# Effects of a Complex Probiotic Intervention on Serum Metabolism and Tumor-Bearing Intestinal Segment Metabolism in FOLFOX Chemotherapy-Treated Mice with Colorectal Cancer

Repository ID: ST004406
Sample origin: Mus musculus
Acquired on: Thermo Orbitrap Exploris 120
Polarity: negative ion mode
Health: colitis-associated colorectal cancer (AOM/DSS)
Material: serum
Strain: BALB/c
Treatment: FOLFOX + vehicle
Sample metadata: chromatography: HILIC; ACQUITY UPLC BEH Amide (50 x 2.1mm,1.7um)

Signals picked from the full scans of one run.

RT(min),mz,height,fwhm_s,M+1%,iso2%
4.12,292.893,3.1e5,3,-,-
4.12,73.029,2.6e5,5,-,-
4.12,314.859,2.5e5,5,-,-
4.12,176.933,2.5e5,4,-,-
4.12,198.917,2.4e5,2,-,-
4.12,218.904,2.3e5,4,-,-
4.12,175.936,2.2e5,4,22,-
4.12,179.881,2.0e5,3,-,-
4.12,330.839,1.7e5,3,-,-
4.12,88.040,1.7e5,5,-,-
4.12,338.852,1.7e5,4,-,-
4.12,178.912,1.6e5,2,-,-
4.12,198.927,1.5e5,3,-,-
4.12,312.880,1.1e5,4,-,-
4.12,178.962,1.1e5,3,-,-
4.12,103.003,1.0e5,9,-,-
4.12,197.921,8.2e4,3,-,-
4.12,241.216,7.8e4,12,-,-
4.12,356.887,7.2e4,4,-,-
4.12,71.013,5.3e4,6,-,-
4.12,147.946,5.2e4,7,-,-
4.12,134.915,5.1e4,3,-,-
4.12,125.024,4.2e4,5,-,-
4.12,142.050,3.8e4,16,-,-
4.12,271.226,3.6e4,6,-,-
4.12,270.250,3.5e4,4,-,-
4.12,103.956,3.4e4,5,-,-
4.12,76.970,3.4e4,5,-,-
4.12,234.878,3.2e4,4,-,-
4.12,199.133,3.2e4,6,-,-
4.13,89.024,1.9e6,5,3,-
4.13,259.838,4.8e5,3,-,-
4.13,280.235,4.3e5,18,-,-
4.13,103.039,2.6e5,8,-,-
4.13,116.071,2.0e5,8,-,-
4.13,112.051,1.8e5,7,-,-
4.13,327.232,1.5e5,70,28,-
4.13,130.087,1.5e5,19,-,-
4.13,94.980,1.2e5,6,-,-
4.13,123.901,1.0e5,7,-,-
4.13,269.247,9.8e4,15,-,-
4.13,294.886,8.8e4,3,-,-
4.13,131.034,8.0e4,9,-,-
4.13,121.029,7.4e4,12,-,-
4.13,156.926,6.7e4,3,-,-
4.13,114.055,6.6e4,12,-,-
4.13,102.056,5.8e4,8,-,-
4.13,75.008,5.6e4,5,-,-
4.13,90.009,5.3e4,6,-,-
4.13,125.899,5.3e4,9,-,-
4.13,111.019,5.2e4,5,-,-
4.13,171.102,5.1e4,16,-,-
4.13,87.008,4.6e4,10,-,-
4.13,643.087,4.6e4,6,-,-
4.13,256.960,4.5e4,4,-,-
4.13,119.034,4.5e4,6,-,-
4.13,115.039,4.0e4,7,-,-
4.13,220.178,3.9e4,12,-,-
4.13,223.027,3.5e4,8,-,-
4.13,199.170,3.2e4,10,-,-
4.15,274.103,5.3e5,5,10,-
4.15,196.884,2.6e5,4,-,-
4.15,158.993,2.6e5,8,-,-
4.15,112.985,8.8e4,6,-,-
4.15,277.216,8.1e4,16,-,-
4.15,128.035,6.6e4,9,-,-
4.15,283.103,5.5e4,5,-,-
4.15,251.866,5.3e4,4,-,-
4.15,171.910,5.1e4,13,-,-
4.15,228.910,3.2e4,4,-,-
4.15,256.093,3.2e4,3,-,-
4.15,110.024,3.1e4,7,-,-
4.16,304.980,5.5e5,2,-,-
4.16,254.910,4.4e5,3,-,-
4.16,330.890,4.3e5,3,16,-
4.16,253.913,4.2e5,3,15,-
4.16,207.014,1.5e5,3,-,-
4.16,112.937,1.2e5,4,-,-
4.16,298.915,1.1e5,3,-,-
4.16,358.838,1.0e5,4,-,-
4.16,372.070,9.4e4,3,-,-
4.16,478.788,9.1e4,5,-,-
4.16,238.890,8.6e4,5,-,-
4.16,494.762,7.5e4,2,-,-
4.16,374.812,7.2e4,5,-,-
4.16,286.970,6.0e4,5,-,-
4.16,138.970,4.8e4,6,-,-
4.16,614.710,4.7e4,5,-,-
4.16,233.077,4.6e4,5,-,-
4.16,394.052,3.9e4,3,-,-
4.16,396.795,3.3e4,4,-,-
4.17,88.988,2.0e6,5,2,1
4.17,366.925,1.5e6,4,17,10
4.17,348.915,8.2e5,3,18,13
4.17,269.941,7.4e5,3,-,-
4.17,365.929,3.9e5,4,-,-
4.17,270.924,3.7e5,2,-,-
4.17,271.937,3.3e5,4,17,-
4.17,312.985,3.2e5,4,11,-
4.17,312.854,2.8e5,4,-,-
